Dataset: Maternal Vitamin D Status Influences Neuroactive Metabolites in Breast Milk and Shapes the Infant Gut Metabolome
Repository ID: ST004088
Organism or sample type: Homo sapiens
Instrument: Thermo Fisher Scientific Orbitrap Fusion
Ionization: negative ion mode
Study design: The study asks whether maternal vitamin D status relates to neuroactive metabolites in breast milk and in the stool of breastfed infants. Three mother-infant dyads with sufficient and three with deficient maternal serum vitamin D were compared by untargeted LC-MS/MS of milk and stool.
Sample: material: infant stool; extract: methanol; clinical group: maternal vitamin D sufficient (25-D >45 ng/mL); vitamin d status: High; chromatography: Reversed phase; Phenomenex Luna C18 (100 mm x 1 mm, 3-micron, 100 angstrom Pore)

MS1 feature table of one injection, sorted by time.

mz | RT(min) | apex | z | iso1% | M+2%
469.2264 | 24.04 | 9.0e4 | 1 | 29 | 5
566.2400 | 24.04 | 2.6e4 | - | - | -
112.9855 | 24.05 | 7.7e4 | - | - | -
100.9335 | 24.05 | 4.1e4 | - | - | -
480.3095 | 24.05 | 4.0e4 | 1 | 25 | -
362.9829 | 24.05 | 3.0e4 | - | - | -
117.9286 | 24.07 | 6.1e4 | - | - | -
100.9335 | 24.08 | 3.8e4 | - | - | -
115.9207 | 24.09 | 5.2e4 | - | - | -
112.9855 | 24.10 | 7.6e4 | - | - | -
362.9551 | 24.10 | 2.3e4 | - | - | -
115.9206 | 24.14 | 5.2e4 | - | - | -
129.0557 | 24.15 | 5.3e4 | - | - | -
569.3649 | 24.16 | 8.0e4 | 1 | 19 | -
362.9556 | 24.17 | 2.4e4 | - | - | -
117.0192 | 24.19 | 4.1e4 | - | - | -
144.9234 | 24.21 | 6.3e4 | - | - | -
117.9286 | 24.23 | 5.0e4 | - | - | -
100.9335 | 24.23 | 4.2e4 | - | - | -
347.1711 | 24.25 | 5.2e4 | - | - | -
408.2752 | 24.25 | 2.4e4 | - | - | -
514.2844 | 24.28 | 3.0e4 | 1 | 29 | -
145.0506 | 24.28 | 2.5e4 | - | - | -
112.9855 | 24.30 | 8.1e4 | - | - | -
362.9829 | 24.30 | 3.0e4 | - | - | -
385.1687 | 24.30 | 2.0e4 | 1 | 28 | -
129.0557 | 24.31 | 4.9e4 | - | - | -
117.9286 | 24.32 | 5.9e4 | - | - | -
117.9286 | 24.36 | 5.4e4 | - | - | -
144.0666 | 24.37 | 4.4e4 | 1 | 9 | -
391.2882 | 24.37 | 3.5e4 | - | - | -
112.9855 | 24.37 | 7.0e4 | - | - | -
362.9555 | 24.37 | 2.7e4 | - | - | -
100.9335 | 24.39 | 4.4e4 | - | - | -
162.9824 | 24.39 | 3.2e4 | - | - | -
132.9234 | 24.39 | 2.4e4 | - | - | -
449.2002 | 24.40 | 2.5e4 | - | - | -
131.0713 | 24.42 | 4.7e4 | - | - | -
114.9340 | 24.42 | 2.6e4 | - | - | -
587.2871 | 24.43 | 8.3e4 | 1 | 30 | -
112.9855 | 24.43 | 7.7e4 | - | - | -
100.9335 | 24.43 | 4.2e4 | - | - | -
145.0506 | 24.43 | 2.5e4 | - | - | -
117.9286 | 24.43 | 5.6e4 | - | - | -
362.9561 | 24.43 | 2.5e4 | - | - | -
129.0557 | 24.44 | 4.9e4 | - | - | -
383.1530 | 24.47 | 9.5e4 | 1 | 20 | 6
115.9206 | 24.47 | 6.5e4 | - | - | -
556.3308 | 24.47 | 3.1e4 | - | - | -
112.9855 | 24.53 | 6.8e4 | - | - | -
117.9286 | 24.54 | 5.0e4 | - | - | -
271.2280 | 24.54 | 2.1e4 | 1 | 21 | -
115.9206 | 24.62 | 4.3e4 | - | - | -
636.3490 | 24.62 | 7.2e4 | 1 | 34 | -
640.2919 | 24.62 | 6.6e4 | - | - | -
571.3701 | 24.62 | 3.1e4 | - | - | -
117.9286 | 24.64 | 4.3e4 | - | - | -
558.3329 | 24.67 | 1.1e5 | 1 | 28 | 25
537.3282 | 24.67 | 2.8e4 | - | - | -
641.2945 | 24.67 | 2.3e4 | 1 | 27 | -
129.0557 | 24.68 | 4.2e4 | - | - | -
100.9335 | 24.69 | 2.8e4 | - | - | -
112.9855 | 24.74 | 6.3e4 | - | - | -
117.9286 | 24.74 | 4.2e4 | - | - | -
129.0557 | 24.77 | 4.6e4 | - | - | -
529.2842 | 24.78 | 4.7e4 | 1 | 32 | -
117.9286 | 24.79 | 4.5e4 | - | - | -
295.2277 | 24.79 | 4.1e4 | 1 | 19 | -
112.9855 | 24.81 | 7.1e4 | - | - | -
100.9335 | 24.83 | 4.2e4 | - | - | -
362.9828 | 24.83 | 2.6e4 | - | - | -
145.0506 | 24.83 | 2.4e4 | - | - | -
202.0713 | 24.83 | 2.0e4 | - | - | -
129.0556 | 24.84 | 4.2e4 | - | - | -
117.0192 | 24.84 | 3.8e4 | - | - | -
112.9855 | 24.84 | 6.6e4 | - | - | -
362.9832 | 24.87 | 2.7e4 | - | - | -
396.2752 | 24.87 | 2.3e4 | 1 | 30 | -
100.9335 | 24.87 | 4.2e4 | - | - | -
600.5286 | 24.88 | 2.1e4 | - | - | -
367.2461 | 24.90 | 8.1e4 | 1 | 21 | 3
599.5252 | 24.91 | 4.8e4 | - | - | -
335.2356 | 24.92 | 3.0e4 | 1 | 21 | 34
399.1837 | 24.92 | 2.3e4 | - | - | -
117.9286 | 24.93 | 5.2e4 | - | - | -
362.9830 | 24.95 | 2.6e4 | - | - | -
100.9335 | 24.99 | 4.9e4 | - | - | -
362.9585 | 24.99 | 2.0e4 | - | - | -
112.9855 | 25.00 | 7.1e4 | - | - | -
513.2892 | 25.00 | 2.9e4 | - | - | -
362.9556 | 25.02 | 3.0e4 | - | - | -
117.9286 | 25.03 | 5.6e4 | - | - | -
129.0557 | 25.03 | 4.3e4 | - | - | -
547.2948 | 25.03 | 3.9e4 | - | - | -
396.3116 | 25.03 | 3.3e4 | 1 | 23 | -
115.9206 | 25.06 | 7.8e4 | - | - | -
362.9552 | 25.09 | 2.6e4 | - | - | -
427.2158 | 25.11 | 3.8e4 | - | - | -
362.9829 | 25.12 | 2.7e4 | - | - | -
144.9234 | 25.12 | 8.3e4 | - | - | -
112.9855 | 25.12 | 7.4e4 | - | - | -
100.9335 | 25.12 | 5.4e4 | - | - | -
362.9564 | 25.14 | 2.7e4 | - | - | -
112.9855 | 25.20 | 8.0e4 | - | - | -
362.9826 | 25.20 | 3.1e4 | - | - | -
114.9340 | 25.22 | 2.5e4 | - | - | -
129.0557 | 25.23 | 4.1e4 | - | - | -
362.9555 | 25.24 | 2.7e4 | - | - | -
100.9335 | 25.26 | 5.3e4 | - | - | -
362.9558 | 25.27 | 2.8e4 | - | - | -
345.2431 | 25.28 | 3.2e4 | - | - | -
131.0713 | 25.28 | 3.8e4 | - | - | -
117.0192 | 25.29 | 3.6e4 | - | - | -
469.2264 | 25.31 | 4.3e4 | - | - | -
466.3302 | 25.31 | 4.0e4 | 1 | 27 | -
526.2481 | 25.31 | 3.4e4 | - | - | -
515.2685 | 25.31 | 2.6e4 | - | - | -
362.9564 | 25.35 | 2.5e4 | - | - | -
100.9335 | 25.40 | 5.2e4 | - | - | -
129.0557 | 25.40 | 4.3e4 | - | - | -
362.9800 | 25.40 | 3.3e4 | - | - | -
202.0838 | 25.40 | 3.3e4 | - | - | -
202.0852 | 25.40 | 2.4e4 | - | - | -
465.3180 | 25.41 | 6.4e4 | - | - | -
362.9828 | 25.41 | 2.8e4 | - | - | -
477.3432 | 25.41 | 2.2e4 | - | - | -
554.3823 | 25.41 | 2.0e4 | 1 | 35 | -
100.9335 | 25.44 | 5.0e4 | - | - | -
362.9554 | 25.44 | 2.5e4 | - | - | -
362.9551 | 25.49 | 2.4e4 | - | - | -
162.9824 | 25.51 | 3.5e4 | - | - | -
112.9855 | 25.51 | 5.5e4 | - | - | -
158.0823 | 25.52 | 9.6e4 | - | - | -
117.9286 | 25.52 | 4.8e4 | - | - | -
333.2199 | 25.52 | 3.6e4 | 1 | 22 | 38
178.8430 | 25.52 | 2.0e4 | - | - | -
397.1684 | 25.53 | 1.2e5 | 1 | 17 | -
365.2304 | 25.53 | 6.1e4 | 1 | 27 | -
257.2123 | 25.53 | 4.6e4 | - | - | -
144.0666 | 25.53 | 4.0e4 | - | - | -
134.8946 | 25.53 | 3.9e4 | - | - | -
627.5385 | 25.53 | 2.9e4 | 1 | 58 | -
100.9335 | 25.58 | 5.6e4 | - | - | -
117.0192 | 25.58 | 3.7e4 | - | - | -
362.9554 | 25.58 | 2.9e4 | - | - | -
342.2645 | 25.59 | 5.5e4 | - | - | -
112.9855 | 25.59 | 5.5e4 | - | - | -
145.0506 | 25.62 | 2.2e4 | - | - | -
117.9286 | 25.63 | 5.1e4 | - | - | -
445.1740 | 25.63 | 3.1e4 | - | - | -
362.9825 | 25.63 | 3.1e4 | - | - | -
129.0557 | 25.64 | 3.7e4 | - | - | -
115.9206 | 25.68 | 8.1e4 | - | - | -
129.0557 | 25.71 | 3.5e4 | 1 | 10 | -
413.2001 | 25.73 | 7.7e4 | - | - | -
112.9855 | 25.74 | 6.8e4 | - | - | -
521.3332 | 25.77 | 3.8e4 | - | - | -
362.9557 | 25.77 | 2.5e4 | - | - | -
271.2280 | 25.77 | 6.7e4 | 1 | 15 | -
458.2945 | 25.77 | 2.9e4 | - | - | -
100.9335 | 25.78 | 5.6e4 | - | - | -
115.9206 | 25.80 | 7.8e4 | - | - | -
362.9560 | 25.80 | 2.3e4 | - | - | -
117.9286 | 25.81 | 4.7e4 | - | - | -
451.2159 | 25.81 | 3.1e4 | - | - | -
444.3118 | 25.82 | 3.5e4 | - | - | -
129.0557 | 25.84 | 3.1e4 | - | - | -
115.9206 | 25.85 | 8.0e4 | - | - | -
132.9234 | 25.86 | 3.1e4 | - | - | -
100.9335 | 25.87 | 6.4e4 | - | - | -
117.9286 | 25.88 | 4.9e4 | - | - | -
427.1794 | 25.91 | 1.0e5 | - | - | -
362.9574 | 25.92 | 2.3e4 | - | - | -
362.9555 | 25.93 | 2.5e4 | - | - | -
132.9234 | 25.94 | 3.4e4 | - | - | -
115.9206 | 25.94 | 8.4e4 | - | - | -
117.9286 | 25.94 | 5.0e4 | - | - | -
486.2247 | 25.96 | 4.3e4 | - | - | -
471.2608 | 25.96 | 2.1e4 | - | - | -
362.9827 | 26.00 | 2.5e4 | - | - | -
115.9206 | 26.02 | 8.4e4 | - | - | -
428.1827 | 26.02 | 2.5e4 | - | - | -
100.9335 | 26.03 | 6.8e4 | - | - | -
112.9855 | 26.04 | 5.3e4 | - | - | -
117.9286 | 26.06 | 4.7e4 | - | - | -
115.9206 | 26.07 | 8.7e4 | - | - | -
471.2616 | 26.07 | 3.5e4 | - | - | -
362.9554 | 26.07 | 2.4e4 | - | - | -
577.3741 | 26.07 | 2.1e4 | 1 | 32 | -
493.2241 | 26.11 | 1.1e5 | - | - | -
471.2622 | 26.11 | 4.7e4 | 1 | 31 | -
513.2892 | 26.11 | 4.0e4 | - | - | -
511.2735 | 26.11 | 3.5e4 | 1 | 25 | -
479.2472 | 26.11 | 3.3e4 | - | - | -
571.1668 | 26.11 | 3.1e4 | 1 | 40 | -
382.2959 | 26.11 | 2.0e4 | - | - | -
403.2851 | 26.12 | 4.5e4 | 1 | 27 | -
325.1840 | 26.12 | 2.7e4 | - | - | -
471.2678 | 26.12 | 2.0e4 | - | - | -
471.2222 | 26.12 | 4.8e4 | - | - | -
